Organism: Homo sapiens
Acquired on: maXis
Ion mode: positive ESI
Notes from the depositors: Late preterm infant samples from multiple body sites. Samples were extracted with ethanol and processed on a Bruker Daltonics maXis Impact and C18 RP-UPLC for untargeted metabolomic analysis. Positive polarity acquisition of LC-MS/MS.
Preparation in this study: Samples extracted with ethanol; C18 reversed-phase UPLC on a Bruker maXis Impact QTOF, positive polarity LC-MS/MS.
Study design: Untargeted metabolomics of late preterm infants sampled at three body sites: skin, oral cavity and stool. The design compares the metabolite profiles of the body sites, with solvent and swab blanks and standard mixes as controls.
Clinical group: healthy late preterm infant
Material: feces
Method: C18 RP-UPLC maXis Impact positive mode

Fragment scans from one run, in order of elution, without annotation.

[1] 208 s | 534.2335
10–30 %:
145.1050 351.1730 211.1530 280.2227 254.2050 126.0251 209.1392 478.2754 147.1211 291.1292 171.1215 211.1032 377.1911 197.1374 131.0887 400.2419 138.0249 173.1372 121.1048 155.0896 223.1518
> 30 %:
279.2182 253.2022 159.1216 157.1059 186.0632 133.1043 297.2306

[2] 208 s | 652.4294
≤ 10 %:
221.1456 134.0919 636.4102 307.1614 175.1024 87.0461 131.0740 265.1719 309.1982 339.1209
10–30 %:
635.4031 338.1177 652.4296
> 30 %:
133.0897 337.1140 89.0617 177.1172

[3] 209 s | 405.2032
≤ 10 %:
168.0777 179.0747 195.1070 405.1987 161.0650 109.1050 107.0506 133.0697 403.2045 151.0802 175.0781 119.0895 157.1039 181.0884 139.0819 219.1105 111.0839 133.1064 147.1197 93.0732 131.0872 109.0681 205.0951 147.0838
10–30 %:
163.0802 131.0529 193.0919
> 30 %:
167.0753

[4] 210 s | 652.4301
≤ 10 %:
89.0620 307.1607 177.1174 339.1222
10–30 %:
338.1179 133.0900
> 30 %:
337.1157

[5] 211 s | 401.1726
≤ 10 %:
247.1087 229.0998 355.1822 249.1005 330.1201 337.1164 245.0761 337.1740 231.0908 163.0778 202.0712 107.0536 159.0857 271.1020 351.1351 399.1997 373.1928
10–30 %:
212.1042 167.0758 383.1764 217.0926 315.0963
> 30 %:
211.1010

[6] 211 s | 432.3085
≤ 10 %:
121.1055 262.0515 155.1111 147.1227 144.1062 280.0671 145.1076 135.1206 413.1379 187.0137 149.1020 133.1048 109.1051 205.0216 207.1434 137.0990 119.0891 131.0892 175.1184 263.0536 412.1337 143.1110
10–30 %:
279.0619 243.0393 225.0277 235.1762
> 30 %:
261.0508 432.3084

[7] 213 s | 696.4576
≤ 10 %:
680.4359 131.0739 134.0940 175.1017 221.1468 511.2357 87.0465 265.1719 178.1214 549.1744 117.0934 297.2274
10–30 %:
679.4336 696.4534
> 30 %:
133.0898 89.0620 177.1178

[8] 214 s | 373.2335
≤ 10 %:
109.0671 153.1317 194.1684 136.1238 212.1787 176.1576 110.1074 139.1158 81.0718 147.0496
10–30 %:
133.1048 95.0883 151.1159 119.0887 123.0840 149.1369 149.0638 107.0880 123.1195 121.1046 165.1684
> 30 %:
135.1208 193.1649 109.1042 211.1756 175.1530 151.1529 137.1004

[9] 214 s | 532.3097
≤ 10 %:
235.1543 183.1230 265.1498 354.2627 496.2846 147.1205 185.1384 173.1361
10–30 %:
353.2580 317.2344 336.2497 227.1494 253.1662 209.1394 159.1222 157.1056 479.2794 225.1708 145.1058 199.1545 211.1548 197.1389
> 30 %:
335.2469 460.2653 126.0255 478.2765 208.0701 461.2666

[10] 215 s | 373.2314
≤ 10 %:
123.1204 109.0681 194.1675 165.1680 153.1314 136.1233 89.0621 212.1791 110.1074 139.1149 81.0715
10–30 %:
133.1047 149.0637 151.1162 119.0886 95.0877 233.1610 123.0837 149.1367 107.0881 121.1036
> 30 %:
135.1205 109.1042 193.1642 211.1751 175.1530 137.0999 151.1525

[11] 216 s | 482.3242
≤ 10 %:
108.0554 161.1005 145.0692 149.0634 188.1212 282.1650 173.0641 121.0686 134.0720 157.0692 335.2473
10–30 %:
133.0682 147.0845 281.1618
> 30 %:
107.0519 187.1173

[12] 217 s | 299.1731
≤ 10 %:
211.0809 147.0853 108.0555 219.0873 149.0640 209.1223 223.0826 149.0990 145.0693 249.1573 191.1092 187.1175 123.0851 131.0541 233.1024 261.1343 238.1015 183.0859
10–30 %:
237.0973 133.0676
> 30 %:
107.0518

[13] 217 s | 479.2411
≤ 10 %:
161.1007 149.0647 145.0687 108.0552 173.0641 188.1214 121.0681 137.0632 299.1740 126.0258
10–30 %:
187.1175 133.0681 281.1629 147.0848
> 30 %:
107.0519

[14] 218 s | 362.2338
≤ 10 %:
333.1528 228.0948 256.1238 185.1126 284.1191 302.1251 214.1160 271.1136 199.0948 243.1139 228.1276 251.2070 227.0937 315.1457 107.0495 152.0740
10–30 %:
283.1142 163.0796 199.1287 274.1338 200.0996 227.1243 105.0365 213.1068 241.1040
> 30 %:
273.1307 255.1199 301.1272

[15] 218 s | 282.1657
≤ 10 %:
145.0687 105.0726 134.0710 121.0693 98.9779 159.0844 225.0501 119.0881 145.1051 159.0022 105.0462 146.0767 162.1057 148.0891 207.0359 116.9874 135.0016
10–30 %:
161.1015 187.1175 108.0557
> 30 %:
107.0519 133.0683 147.0836

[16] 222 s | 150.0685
≤ 10 %:
106.0419
10–30 %:
95.0524 77.0414
> 30 %:
105.0383

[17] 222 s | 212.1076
≤ 10 %:
95.0524 77.0413 150.0686
10–30 %:
106.0409
> 30 %:
105.0375 149.0653

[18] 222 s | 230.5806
≤ 10 %:
106.0412 150.0687 77.0416 216.0345 163.0341 198.0231
10–30 %:
179.0087 95.0522 160.9974
> 30 %:
105.0375 215.0307 149.0651 197.0198

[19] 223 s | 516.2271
≤ 10 %:
199.1540 173.1393 313.2101 161.1389 122.0311 211.1564 171.1234 131.0910 402.2610 187.1556 239.1871 119.0889
10–30 %:
159.1226 145.1059 379.2077 133.1059 297.2328 282.2397 255.2190 213.1715 279.2212 500.2295 147.1219 395.2039 185.1393 149.1381
> 30 %:
281.2367 157.1070

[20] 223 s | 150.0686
≤ 10 %:
106.0419
10–30 %:
95.0523 77.0413
> 30 %:
105.0384

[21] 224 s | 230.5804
≤ 10 %:
106.0405 77.0415 216.0343 150.0691 163.0342 198.0220
10–30 %:
179.0083 160.9972 95.0521
> 30 %:
105.0373 215.0307 197.0195 149.0652

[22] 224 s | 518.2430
≤ 10 %:
381.2208 279.2228 211.1560 225.1725 171.1230 199.1560 187.1558 107.0882 283.2511 233.0867
10–30 %:
159.1225 157.1065 133.1056 379.2068 282.2401 145.1066 149.1380 147.1227 255.2210 500.2283 173.1388 121.1046 161.1381 185.1389 131.0901 135.1209 213.1718
> 30 %:
281.2365

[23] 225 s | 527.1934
≤ 10 %:
325.1034 199.0669
10–30 %:
185.0870 153.0599 182.0592
> 30 %:
181.0557

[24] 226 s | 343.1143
≤ 10 %:
164.0853 106.0394 153.0961 95.0531 107.0530 131.0535 121.0683 95.0889 133.1028 149.0640 121.1066 137.1016 147.0832 161.0998 99.0496 123.0831 265.1540 145.1061 140.0504 155.1124 283.0382 167.1106 173.1370 119.0908
10–30 %:
181.0558 137.0650
> 30 %:
163.0810 105.0366

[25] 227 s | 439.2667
≤ 10 %:
437.2627 437.2248 121.0691 234.0899 181.0548 157.1077 159.1224 123.0853 229.0785 439.2662 102.0717 91.0587 171.1219 233.0517 179.1114 145.1047 300.2100 149.1028 181.1254 163.0806 239.1501 93.0711
10–30 %:
133.0896 89.0618 299.2107 177.1190 231.1068
> 30 %:
233.0853

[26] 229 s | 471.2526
10–30 %:
213.1700 356.2755 159.1221 341.2565 354.2617 131.0880 89.0615 133.0919 211.1535 121.1028 229.1644 171.1214 199.1543 372.2734 197.1390 119.0893 149.1013 177.1196 225.1702 157.1046 209.1387
> 30 %:
353.2583 355.2733 469.2614 371.2701 335.2475 145.1056 133.1036

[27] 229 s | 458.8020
≤ 10 %:
145.1040 124.0841 134.0924 119.0888 234.0881 87.0461 159.1234 144.0818 73.0310 199.1517 208.0700 147.1211 137.1003 187.1516 188.1093 157.1057 107.0718 127.1142 135.0831
10–30 %:
233.0833 102.0702 251.1685 221.1449 80.0570 131.0731
> 30 %:
89.0619 133.0895 177.1166

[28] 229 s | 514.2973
≤ 10 %:
157.1052 255.2180 227.1505 121.1054 197.1369 338.2660 131.0891 281.2370 209.1393
10–30 %:
208.0693 161.1375 463.2844 159.1217 305.1461 199.1539 335.2478 213.1703 319.2527 185.1377 145.1057 133.1038 480.2891 211.1542 147.1210 353.2577
> 30 %:
462.2807 126.0254 337.2617

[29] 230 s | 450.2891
10–30 %:
145.1048 157.1063 107.0883 353.2610 177.1184 81.0708 311.2090 147.1211 275.2050 121.1041 124.0851 159.1210 171.1217 149.1028 119.0879 137.0993 211.1555 293.2180 183.1234 131.0879 173.1356 279.2166 143.0892 165.0959
> 30 %:
89.0621 133.0902 102.0702 73.0309

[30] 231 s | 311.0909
≤ 10 %:
155.0735 218.0300 173.0640 157.0845 230.0873 127.0540 141.0577
10–30 %:
92.0521 311.0912 245.1112 154.0658
> 30 %:
156.0818 156.0165 108.0476

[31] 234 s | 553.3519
10–30 %:
189.1329 145.1055 181.0574 518.2723 137.0988 407.2316 411.2635 178.0732 536.2781 147.1215 161.1021 121.1032 429.2782 159.1239 143.1109 125.1000 135.0844 149.1014 159.0651 159.0854 163.1174 157.1063
> 30 %:
551.2796 148.0080 133.0898 426.2561 133.1048 425.2424

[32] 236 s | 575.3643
≤ 10 %:
121.1045
10–30 %:
354.2616 177.1171 253.2021 366.1547 323.1580 478.2783 335.2470 462.2823 208.0696 337.1145 337.2607 145.0952 155.1092 173.1386 271.2149 365.2033 159.1218 147.1215 161.1369 335.1955
> 30 %:
353.2591 365.1485 126.0253 133.0901 89.0627 277.1137 451.2280

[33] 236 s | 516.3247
10–30 %:
193.1650 109.1044 319.2516 208.0701 227.1501 355.2734 416.3379 199.1543 177.1188 338.2671 175.1543 147.1211 213.1696 209.1384 305.1458 102.0699 145.1065 161.1376
> 30 %:
462.2810 337.2620 126.0254 133.0901 89.0620 415.3347 135.1205 463.2839 211.1754 159.1221

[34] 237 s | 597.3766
≤ 10 %:
595.3602 594.3511 87.0464 124.0847 155.1058 480.2915 102.0705 221.1457 101.0622 134.0939 159.1205 90.0655 189.1179 131.0724 327.2088 555.2692 463.2857 337.1177 213.1707
10–30 %:
572.2729 462.2802 554.2614 126.0251 145.0905 337.2633
> 30 %:
133.0901 89.0621 177.1172

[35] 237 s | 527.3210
10–30 %:
137.0639 189.0969 144.0820 147.1224 313.2264 124.0838 295.2128 159.1225 87.0459 145.1060 102.0697 208.0707 181.0556 143.0885 80.0580 199.1537 107.0890 221.1451 161.1380 135.1205 157.1055 337.2639 121.1051 131.0891
> 30 %:
133.0899 89.0622 177.1181 126.0253

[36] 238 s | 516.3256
10–30 %:
208.0696 415.3331 319.2528 213.1710 135.1207 109.1047 121.1047 122.0306 281.2342 147.1223 227.1494 145.1058 338.2665 253.2034 185.1389 175.1527 403.2453
> 30 %:
462.2817 126.0258 337.2623 299.2466 89.0623 161.1368 159.1223 133.0907 463.2841 305.1470 199.1541

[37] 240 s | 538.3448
≤ 10 %:
125.1013 325.1351 536.2812 121.1041 153.0957 211.1538 159.1227 520.2858 145.1054 123.0848 337.1152
10–30 %:
124.0846 102.0706 177.1174 80.0558 167.1106 163.1160 146.0993 73.0302 87.0469 137.1004 149.1010 155.1053 107.0882 484.2646
> 30 %:
133.0901 89.0620 148.0074

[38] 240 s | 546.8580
≤ 10 %:
221.1450 144.0811 102.0721 87.0473 137.1013 212.1543 353.2605 253.2018 478.2781 545.2402 145.1042 121.1040 147.1201 545.3063 109.1034 335.2449 159.1198 151.0808 80.0567
10–30 %:
338.1175 177.1180 233.0855 211.1505 124.0845 544.2479
> 30 %:
337.1156 133.0897 89.0620

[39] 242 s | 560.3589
≤ 10 %:
462.2777 111.0772 134.0936 173.1377 221.1534 157.1061 239.1852 131.0743 253.2007 151.1151 199.1552 121.1035 131.0908
10–30 %:
177.1172 80.0571 337.1155 87.0461 73.0306 155.1064 146.0990 463.3186 147.1201 159.1192 126.0248
> 30 %:
133.0901 89.0617 124.0848 102.0709

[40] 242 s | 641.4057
≤ 10 %:
175.1011 325.1318 235.1035 639.2954 163.0802 173.0617 205.0895 638.3625 117.0916 271.2131 639.3607 135.1200 101.0624 134.0939 253.1932
10–30 %:
181.0553 417.1640 145.0912 191.0765 149.0637 161.0651 619.2604 387.1548
> 30 %:
133.0898 89.0621 167.0755 177.1182 385.1411

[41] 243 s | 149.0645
≤ 10 %:
106.0409
10–30 %:
77.0405 149.0639
> 30 %:
105.0383 95.0521

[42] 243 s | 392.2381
≤ 10 %:
183.1226 131.0896 392.2366 185.1374 161.1380 107.0883 121.1047 155.0903 135.1210 129.0735 119.0889 95.0887 105.0729 160.1240 93.0723
10–30 %:
145.1059 171.1218 199.1541 254.2067 143.0905 147.1215 211.1552 133.1052
> 30 %:
253.2035 159.1222 157.1063 271.2142 197.1387

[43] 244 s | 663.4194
≤ 10 %:
134.0939 253.2019 159.1212 204.0925 601.2582 131.0722 392.2370 660.3628 337.1162 149.0632 102.0726 199.1310 365.0392 351.1895 365.1509 661.3036 239.1836
10–30 %:
145.0903 181.0546 124.0820 87.0464 349.1765 619.2641 101.0625 221.1454
> 30 %:
133.0898 89.0627 177.1192

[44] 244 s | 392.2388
≤ 10 %:
131.0895 211.1558 107.0897 123.0835 225.1718 95.0883 173.1385 155.0882 185.1383 158.1091 392.2408
10–30 %:
197.1391 171.1227 271.2161 147.1227 199.1559 105.0736 254.2067 133.1042 143.0893 121.1063 161.1373 183.1240 93.0738
> 30 %:
253.2039 159.1223 157.1061 145.1063

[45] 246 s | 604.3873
≤ 10 %:
87.0466 135.1189 205.0966 139.0614 601.3384 168.1132 337.1151 486.2756 161.1404 131.0759 125.1024
10–30 %:
168.0719 102.0708 124.0851 285.2686 144.0718 80.0576 155.1075 126.0589 111.0771 73.0306 146.1003
> 30 %:
133.0900 89.0625 138.0597 204.0939 177.1181 186.0830

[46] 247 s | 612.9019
≤ 10 %:
385.1404 146.0993 134.0939 133.0541 157.1056 80.0559 181.0555 189.1338 131.0742 255.0801
10–30 %:
102.0709 281.1641 611.3485 144.0828 166.0967 107.0523 221.1477 283.1765 167.0767 87.0477 155.1025 124.0847 175.1166 129.0735 204.0941
> 30 %:
133.0908 89.0626 177.1189

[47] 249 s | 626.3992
≤ 10 %:
89.0627 277.1303 177.1189 622.0510 295.1432 559.0391 102.0705 155.1053 204.0923
10–30 %:
624.0530 541.0269 133.0896 151.0442
> 30 %:
623.0513

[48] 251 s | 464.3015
10–30 %:
135.1196 145.1044 215.1857 121.1036 133.1035 107.0519 149.1363 119.0876 412.2950 213.1696 175.1541 177.1309 325.2599 189.1302 105.0724 109.1039 187.1526 337.2596
> 30 %:
126.0247 201.1695 161.1357 159.1206 208.0696 147.1206 339.2767 199.1533 353.2562 107.0879

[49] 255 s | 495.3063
≤ 10 %:
147.1208 253.2016 396.3361 239.1854 271.2132 161.1367 215.1490 171.1223 145.1038 157.1055 189.1306 255.1818 213.1694
10–30 %:
298.2331 316.2443 279.2201 273.2292 255.2185 281.2332 133.1040 159.1194 299.2439 126.0245 414.3477 241.1634 173.1374
> 30 %:
297.2291 315.2401

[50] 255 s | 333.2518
≤ 10 %:
297.2308 133.1057 95.0903 119.0886 239.1848 145.1034 255.2155 173.1365
10–30 %:
105.0362 150.0675
> 30 %:
149.0638

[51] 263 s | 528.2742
≤ 10 %:
161.1364 121.1025 241.1986 135.1205 261.1917 247.1755 413.2985
10–30 %:
310.2689 356.2754 215.1842 412.2937 147.1201 338.2651 431.3088 319.2491 159.1206 199.1526 201.1688 145.1044 149.1353 245.1595 213.1691 227.1486 133.1041
> 30 %:
309.2646 355.2714 430.3054 337.2603
